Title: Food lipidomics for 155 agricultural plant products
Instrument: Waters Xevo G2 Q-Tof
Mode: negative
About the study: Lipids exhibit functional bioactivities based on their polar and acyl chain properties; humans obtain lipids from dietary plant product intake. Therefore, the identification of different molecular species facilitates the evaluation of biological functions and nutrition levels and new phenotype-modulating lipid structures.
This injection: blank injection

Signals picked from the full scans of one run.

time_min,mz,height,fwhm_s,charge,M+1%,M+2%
11.40,106.042,2.0e2,2,-,-,-
11.40,138.024,1.6e2,4,-,-,-
11.40,139.007,1.4e2,3,-,-,-
11.40,110.024,9.6e1,3,-,-,-
11.41,148.049,1.4e2,2,-,-,-
11.41,197.810,2.7e2,4,-,-,-
11.41,187.942,1.5e2,3,-,-,-
11.41,146.877,1.4e2,2,-,-,-
11.42,182.838,2.1e2,1,-,-,-
11.42,319.233,1.9e2,3,-,-,-
11.42,144.881,3.6e2,3,-,-,-
11.42,430.630,1.8e2,1,-,-,-
11.42,100.935,2.3e2,2,-,-,-
11.42,146.966,1.9e2,1,-,-,-
11.42,265.158,7.7e1,2,-,-,-
11.43,187.865,1.4e2,1,-,-,-
11.44,324.716,1.5e2,2,-,-,-
11.44,199.806,1.6e2,2,-,-,-
11.44,158.895,1.0e2,2,-,-,-
11.45,320.721,2.6e2,2,-,-,-
11.45,121.043,1.7e2,2,-,-,-
11.45,219.847,3.7e2,5,-,-,-
11.45,288.752,2.6e2,2,-,-,-
11.45,124.050,2.0e2,2,-,-,-
11.45,161.040,1.4e2,3,-,-,-
11.46,122.037,4.7e1,3,-,-,-
11.46,134.035,3.0e2,1,-,-,-
11.46,197.805,3.0e2,2,-,-,-
11.46,485.286,2.0e2,4,-,-,-
11.46,139.008,1.8e2,3,-,-,-
11.46,428.628,6.4e1,2,-,-,-
11.47,187.940,2.2e2,1,-,-,-
11.47,160.839,1.4e2,3,-,-,-
11.47,219.854,1.3e2,2,-,-,-
11.47,110.032,9.6e1,2,-,-,-
11.47,112.998,6.6e1,2,-,-,-
11.47,189.861,4.7e1,2,-,-,-
11.47,300.207,2.4e2,1,-,-,-
11.48,100.936,1.5e2,2,-,-,-
11.48,127.049,9.8e1,2,-,-,-
11.48,324.718,1.9e2,2,-,-,-
11.49,146.964,3.2e2,1,-,-,-
11.49,137.036,1.8e2,1,-,-,-
11.49,146.878,1.3e2,2,-,-,-
11.49,144.879,3.3e2,2,-,-,-
11.49,286.756,1.8e2,2,-,-,-
11.49,319.226,1.4e2,2,-,-,-
11.49,128.038,9.7e1,2,-,-,-
11.50,158.975,3.7e2,3,-,-,-
11.50,257.818,1.2e2,2,-,-,-
11.51,148.053,1.7e2,3,-,-,-
11.51,106.040,2.4e2,3,-,-,-
11.51,191.019,1.1e2,1,-,-,-
11.51,164.835,1.1e2,2,-,-,-
11.51,167.040,6.2e1,2,-,-,-
11.52,120.056,1.2e2,2,-,-,-
11.54,300.205,2.2e2,1,-,-,-
11.54,119.947,3.7e2,1,-,-,-
11.54,320.712,1.4e2,3,-,-,-
11.54,182.836,3.8e2,1,-,-,-
11.54,146.967,3.0e2,2,-,-,-
11.54,201.960,1.7e2,4,-,-,-
11.55,226.897,8.6e1,2,-,-,-
11.56,137.036,3.5e2,1,-,-,-
11.56,319.223,3.2e2,2,-,-,-
11.57,157.049,1.2e2,3,-,-,-
11.57,147.061,2.0e2,2,-,-,-
11.57,243.897,1.3e2,1,-,-,-
11.57,134.031,1.3e2,2,-,-,-
11.57,158.975,2.1e2,3,-,-,-
11.57,137.010,1.1e2,2,-,-,-
11.58,344.181,2.5e2,2,-,-,-
11.58,106.043,1.1e2,2,-,-,-
11.59,142.884,3.7e2,2,-,-,-
11.59,197.804,2.9e2,3,-,-,-
11.59,144.886,2.3e2,2,-,-,-
11.59,100.934,2.3e2,6,-,-,-
11.59,231.926,1.8e2,3,-,-,-
11.59,138.021,1.1e2,5,-,-,-
11.59,122.035,9.9e1,2,-,-,-
11.60,162.838,1.6e2,3,-,-,-
11.60,111.009,6.5e1,3,-,-,-
11.60,146.968,1.7e2,2,-,-,-
11.60,135.058,1.2e2,2,-,-,-
11.61,146.965,3.0e2,4,-,-,-
11.61,485.286,1.7e2,3,-,-,-
11.61,322.714,4.0e2,3,-,-,-
11.61,221.839,2.6e2,1,-,-,-
11.61,189.857,1.6e2,1,-,-,-
11.62,124.053,3.7e2,1,-,-,-
11.62,195.810,2.4e2,2,-,-,-
11.62,324.709,2.3e2,3,-,-,-
11.63,137.013,1.4e2,2,-,-,-
11.63,106.041,1.3e2,2,-,-,-
11.63,137.031,1.2e2,2,-,-,-
11.63,122.032,1.8e2,1,-,-,-
11.63,134.042,8.7e1,2,-,-,-
11.63,141.022,5.9e1,1,-,-,-
11.64,100.932,2.3e2,1,-,-,-
11.64,158.976,1.8e2,3,-,-,-
11.64,164.836,1.1e2,3,-,-,-
11.64,243.892,5.8e1,2,-,-,-
11.64,324.704,2.0e2,1,-,-,-
11.65,377.271,1.8e2,3,-,-,-
11.65,224.896,1.1e2,1,-,-,-
11.65,138.999,5.5e1,1,-,-,-
11.66,182.838,1.8e2,3,-,-,-
11.66,139.008,1.8e2,2,-,-,-
11.67,142.880,2.2e2,1,-,-,-
11.67,119.948,2.2e2,2,-,-,-
11.67,139.004,2.0e2,2,-,-,-
11.67,162.893,9.3e1,3,-,-,-
11.67,195.807,2.5e2,1,-,-,-
11.67,136.051,1.6e2,2,-,-,-
11.67,134.037,1.5e2,3,-,-,-
11.68,100.933,3.1e2,1,-,-,-
11.68,160.845,3.0e2,1,-,-,-
11.69,130.043,9.9e1,2,-,-,-
11.69,245.898,1.7e2,3,-,-,-
11.69,125.036,1.0e2,2,-,-,-
11.69,344.184,9.8e1,1,-,-,-
11.70,142.883,3.3e2,3,-,-,-
11.70,322.714,3.0e2,4,-,-,-
11.70,164.841,8.7e1,2,-,-,-
11.71,182.836,4.0e2,1,-,-,-
11.71,320.711,3.7e2,1,-,-,-
11.71,120.058,3.4e2,1,-,-,-
11.71,195.810,2.4e2,2,-,-,-
11.71,123.059,1.7e2,2,-,-,-
11.71,159.891,1.2e2,3,-,-,-
11.71,112.041,9.0e1,2,-,-,-
11.72,106.041,3.9e2,1,-,-,-
11.72,122.036,1.4e2,1,-,-,-
11.72,318.709,2.8e2,2,-,-,-
11.72,146.963,2.3e2,3,-,-,-
11.73,146.967,2.8e2,2,-,-,-
11.73,199.803,2.2e2,1,-,-,-
11.73,293.169,3.2e2,1,-,-,-
11.73,187.939,2.3e2,1,-,-,-
11.74,123.054,3.5e2,1,-,-,-
11.75,121.046,3.4e2,1,-,-,-
11.75,158.975,3.3e2,4,-,-,-
11.75,142.882,3.1e2,1,-,-,-
11.75,320.721,3.6e2,2,-,-,-
11.76,219.845,3.2e2,4,-,-,-
11.76,100.932,2.9e2,1,-,-,-
11.76,107.023,2.6e2,1,-,-,-
11.76,124.047,1.6e2,1,-,-,-
11.77,132.057,7.2e1,3,-,-,-
11.77,187.938,2.3e2,2,-,-,-
11.77,197.808,3.1e2,2,-,-,-
11.77,148.050,1.5e2,2,-,-,-
11.78,322.712,2.9e2,1,-,-,-
11.78,224.897,2.2e2,2,-,-,-
11.78,142.885,2.2e2,1,-,-,-
11.78,114.021,5.9e1,2,-,-,-
11.79,164.836,1.9e2,1,-,-,-
11.79,318.724,1.4e2,1,-,-,-
11.79,106.044,1.3e2,2,-,-,-
11.79,146.881,8.9e1,2,-,-,-
11.79,119.024,8.8e1,2,-,-,-
11.79,146.968,2.3e2,2,-,-,-
11.80,138.017,1.6e2,3,-,-,-
11.80,239.133,1.2e2,2,-,-,-
11.81,134.041,2.5e2,2,-,-,-
11.81,221.840,2.0e2,3,-,-,-
11.81,162.895,2.3e2,2,-,-,-
11.81,146.959,2.2e2,3,-,-,-
11.81,344.190,1.3e2,3,-,-,-
11.82,197.811,3.5e2,2,-,-,-
11.82,120.056,1.9e2,2,-,-,-
11.82,100.938,1.7e2,3,-,-,-
11.82,120.013,1.5e2,2,-,-,-
11.83,300.207,1.8e2,2,-,-,-
11.83,158.976,1.8e2,3,-,-,-
11.83,119.949,1.5e2,3,-,-,-
11.83,428.640,7.6e1,4,-,-,-
11.84,148.052,1.1e2,2,-,-,-
11.84,219.846,3.3e2,2,-,-,-
11.84,156.896,1.1e2,3,-,-,-
11.84,135.055,3.4e2,2,-,-,-
11.84,197.806,3.2e2,1,-,-,-
11.84,142.880,1.7e2,1,-,-,-
11.84,134.038,1.3e2,1,-,-,-
11.85,286.756,1.4e2,1,-,-,-
11.86,485.278,2.2e2,2,-,-,-
11.86,261.898,9.0e1,2,-,-,-
11.86,117.055,7.1e1,2,-,-,-
11.86,142.884,2.9e2,2,-,-,-
11.86,100.935,1.4e2,2,-,-,-
11.87,119.943,1.9e2,2,-,-,-
11.87,123.054,1.6e2,2,-,-,-
11.87,130.990,6.8e1,2,-,-,-
11.87,195.811,3.7e2,1,-,-,-
11.87,112.999,3.6e2,2,-,-,-
11.88,197.809,3.5e2,2,-,-,-
11.88,121.040,7.6e1,2,-,-,-
11.88,157.934,1.8e2,2,-,-,-
11.88,160.841,1.2e2,2,-,-,-
11.88,315.197,1.1e2,3,-,-,-
11.89,187.945,1.1e2,3,-,-,-
11.89,137.032,3.1e2,2,-,-,-
11.89,158.976,2.4e2,1,-,-,-
11.89,201.956,1.2e2,2,-,-,-
11.89,324.714,1.4e2,3,-,-,-
11.90,204.944,2.1e2,2,-,-,-
11.90,129.937,8.5e1,4,-,-,-
11.91,151.056,1.5e2,2,-,-,-
11.91,187.134,4.6e1,2,-,-,-
11.91,319.229,3.3e2,1,-,-,-
11.91,300.203,2.0e2,4,-,-,-
11.92,485.271,1.4e2,3,-,-,-
11.92,199.808,3.8e2,2,-,-,-
11.92,195.809,2.9e2,3,-,-,-
11.93,148.055,1.1e2,4,-,-,-
11.93,138.023,9.3e1,2,-,-,-
11.93,146.965,4.0e2,3,-,-,-
11.94,221.846,2.6e2,2,-,-,-
11.94,145.049,7.4e1,2,-,-,-
11.95,142.884,2.6e2,3,-,-,-
11.95,121.043,1.7e2,1,-,-,-
11.95,107.026,1.5e2,4,-,-,-
11.95,134.037,1.1e2,2,-,-,-
11.95,197.810,3.0e2,1,-,-,-
11.95,219.846,2.3e2,3,-,-,-
11.95,113.002,1.0e2,2,-,-,-
11.96,195.813,2.8e2,4,-,-,-
11.96,486.292,7.4e1,2,-,-,-
11.96,243.902,1.4e2,4,-,-,-
11.96,157.930,1.3e2,2,-,-,-
11.96,142.040,1.2e2,1,-,-,-
11.97,319.226,1.1e2,1,-,-,-
11.98,169.873,9.9e1,3,-,-,-
11.98,187.942,3.2e2,2,-,-,-
11.98,146.877,1.8e2,2,-,-,-
11.98,137.011,9.7e1,2,-,-,-
11.99,142.885,3.9e2,1,-,-,-
11.99,134.036,1.2e2,2,-,-,-
11.99,144.882,3.3e2,2,-,-,-
11.99,189.859,1.7e2,3,-,-,-
11.99,124.053,1.4e2,3,-,-,-
11.99,130.041,1.4e2,2,-,-,-
12.00,315.188,1.4e2,2,-,-,-
12.00,221.842,2.1e2,2,-,-,-
12.00,142.880,3.2e2,3,-,-,-
12.00,182.837,1.6e2,2,-,-,-
12.01,219.850,2.4e2,3,-,-,-
12.01,169.880,1.1e2,2,-,-,-
12.02,157.052,1.1e2,2,-,-,-
12.02,127.051,2.2e2,3,-,-,-
12.02,428.629,1.4e2,2,-,-,-
12.02,146.882,1.3e2,1,-,-,-
12.03,199.804,2.4e2,5,-,-,-
12.03,106.040,2.0e2,2,-,-,-
12.03,231.940,1.6e2,2,-,-,-
12.03,286.751,1.5e2,2,-,-,-
12.03,164.837,1.1e2,1,-,-,-
12.03,245.944,9.5e1,2,-,-,-
12.03,219.843,1.8e2,2,-,-,-
12.03,148.048,1.4e2,3,-,-,-
12.03,160.893,1.3e2,2,-,-,-
12.04,221.841,4.0e2,2,-,-,-
12.04,121.041,2.1e2,2,-,-,-
12.04,138.021,3.0e2,2,-,-,-
12.04,322.720,2.9e2,4,-,-,-
12.04,324.709,1.2e2,3,-,-,-
12.05,300.207,1.9e2,4,-,-,-
12.05,107.026,9.4e1,3,-,-,-
12.05,187.942,1.9e2,4,-,-,-
12.05,158.899,8.2e1,2,-,-,-
12.05,195.810,2.5e2,1,-,-,-
12.06,109.045,3.1e2,2,-,-,-
12.06,130.041,2.5e2,2,-,-,-
12.06,124.052,2.5e2,1,-,-,-
12.06,158.973,1.8e2,1,-,-,-
12.07,486.288,9.7e1,1,-,-,-
12.07,219.847,3.2e2,2,-,-,-
12.07,245.946,2.0e2,1,-,-,-
12.08,199.801,2.0e2,2,-,-,-
12.08,162.844,1.5e2,2,-,-,-
12.08,189.863,5.6e1,2,-,-,-
12.08,142.882,2.9e2,7,-,-,-
12.09,111.009,1.9e2,2,-,-,-
12.09,137.027,1.8e2,3,-,-,-
12.09,160.842,1.6e2,2,-,-,-
12.09,137.036,1.3e2,2,-,-,-
12.10,146.972,3.9e2,2,-,-,-
12.10,320.716,2.9e2,2,-,-,-
12.10,324.714,2.2e2,5,-,-,-
12.10,158.970,1.8e2,1,-,-,-
12.10,219.848,3.8e2,1,-,-,-
12.10,119.945,1.2e2,2,-,-,-
12.10,142.886,2.3e2,2,-,-,-
12.11,199.804,2.8e2,2,-,-,-
12.11,122.035,8.3e1,2,-,-,-
12.12,106.040,1.8e2,2,-,-,-
12.12,134.038,1.1e2,2,-,-,-
12.12,492.111,8.1e1,1,-,-,-
12.12,219.842,3.3e2,1,-,-,-
12.12,221.843,2.7e2,1,-,-,-
12.13,257.819,1.3e2,3,-,-,-
12.13,300.206,2.2e2,4,-,-,-
12.13,123.057,1.5e2,2,-,-,-
12.13,286.745,1.2e2,3,-,-,-
12.13,133.042,1.0e2,3,-,-,-
12.14,158.978,2.1e2,2,-,-,-
12.14,146.881,8.8e1,2,-,-,-
12.15,148.053,1.9e2,2,-,-,-
12.15,121.043,3.3e2,2,-,-,-
12.15,124.051,1.8e2,3,-,-,-
12.15,119.947,1.5e2,2,-,-,-
12.15,191.857,8.9e1,2,-,-,-
12.15,344.184,2.0e2,4,-,-,-
12.15,485.279,1.2e2,1,-,-,-
12.16,144.880,3.6e2,2,-,-,-
12.16,322.715,2.9e2,7,-,-,-
12.16,231.929,2.2e2,2,-,-,-
12.16,181.938,1.4e2,1,-,-,-
12.17,219.837,1.9e2,2,-,-,-
12.17,137.037,1.8e2,2,-,-,-
12.18,182.835,1.4e2,2,-,-,-
12.18,138.021,1.2e2,2,-,-,-
12.19,144.878,3.6e2,1,-,-,-
12.19,286.756,1.7e2,2,-,-,-
12.19,123.052,1.6e2,2,-,-,-
12.19,109.038,3.4e2,2,-,-,-
12.19,136.052,1.2e2,2,-,-,-
12.19,261.885,8.7e1,2,-,-,-
12.20,324.714,1.5e2,2,-,-,-
12.20,432.626,1.1e2,1,-,-,-
12.20,195.807,2.8e2,2,-,-,-
12.21,257.823,1.7e2,1,-,-,-
12.21,107.026,1.6e2,2,-,-,-
12.22,138.018,1.3e2,2,-,-,-
12.22,146.882,3.4e2,1,-,-,-
12.22,130.041,3.4e2,3,-,-,-
12.22,187.941,2.3e2,2,-,-,-
12.23,148.052,2.5e2,3,-,-,-
12.23,485.286,1.5e2,2,-,-,-
12.23,119.945,2.2e2,4,-,-,-
12.24,177.914,6.1e1,1,-,-,-
12.24,158.975,2.2e2,6,-,-,-
12.25,142.882,2.2e2,3,-,-,-
12.26,167.880,1.4e2,2,-,-,-
12.26,195.814,3.3e2,1,-,-,-
12.29,320.715,3.3e2,3,-,-,-
12.29,109.046,3.0e2,3,-,-,-
12.29,195.810,1.2e2,2,-,-,-
12.29,430.634,9.9e1,4,-,-,-
12.30,142.888,3.1e2,2,-,-,-
12.30,100.933,2.6e2,6,-,-,-
12.30,139.007,1.6e2,3,-,-,-
12.31,121.045,1.9e2,1,-,-,-
12.31,120.057,1.4e2,2,-,-,-
12.32,195.813,3.9e2,1,-,-,-
12.33,219.848,3.3e2,2,-,-,-
12.33,224.904,8.0e1,2,-,-,-
12.33,172.056,1.0e2,2,-,-,-
12.35,123.056,1.7e2,2,-,-,-
12.35,107.023,1.5e2,1,-,-,-
12.35,243.900,8.2e1,2,-,-,-
12.35,124.055,1.4e2,2,-,-,-
12.36,134.038,1.4e2,2,-,-,-
12.36,324.723,1.4e2,2,-,-,-
12.36,148.054,2.1e2,2,-,-,-
12.36,485.280,2.0e2,4,-,-,-
12.37,137.031,1.5e2,2,-,-,-
12.38,169.835,1.1e2,2,-,-,-
12.38,324.715,3.6e2,2,-,-,-
12.38,219.849,2.4e2,2,-,-,-
12.39,137.036,9.1e1,2,-,-,-
12.40,195.811,2.6e2,2,-,-,-
12.40,221.845,1.8e2,2,-,-,-
12.40,169.879,1.1e2,2,-,-,-
12.41,243.900,3.2e2,1,-,-,-
12.41,319.228,2.0e2,2,-,-,-
12.42,160.056,1.6e2,1,-,-,-
12.42,245.948,2.1e2,2,-,-,-
12.43,201.960,8.7e1,2,-,-,-
12.43,224.899,6.0e1,2,-,-,-
12.43,187.941,3.5e2,1,-,-,-
12.43,226.896,2.4e2,2,-,-,-
12.43,106.042,2.1e2,2,-,-,-
12.44,319.235,2.2e2,1,-,-,-
12.44,130.039,1.3e2,2,-,-,-
12.44,123.058,1.2e2,1,-,-,-
12.45,195.813,3.6e2,2,-,-,-
12.45,257.819,1.1e2,2,-,-,-
12.46,119.946,2.2e2,2,-,-,-
12.47,139.009,2.5e2,3,-,-,-
12.47,261.893,2.3e2,2,-,-,-
12.47,144.885,2.2e2,2,-,-,-
12.48,324.718,2.3e2,2,-,-,-
12.48,123.054,1.3e2,1,-,-,-
12.48,162.896,1.8e2,2,-,-,-
12.48,182.839,1.7e2,2,-,-,-
12.48,100.935,4.0e2,1,-,-,-
12.49,124.047,1.4e2,2,-,-,-
12.49,219.848,2.0e2,2,-,-,-
12.52,257.819,2.2e2,3,-,-,-
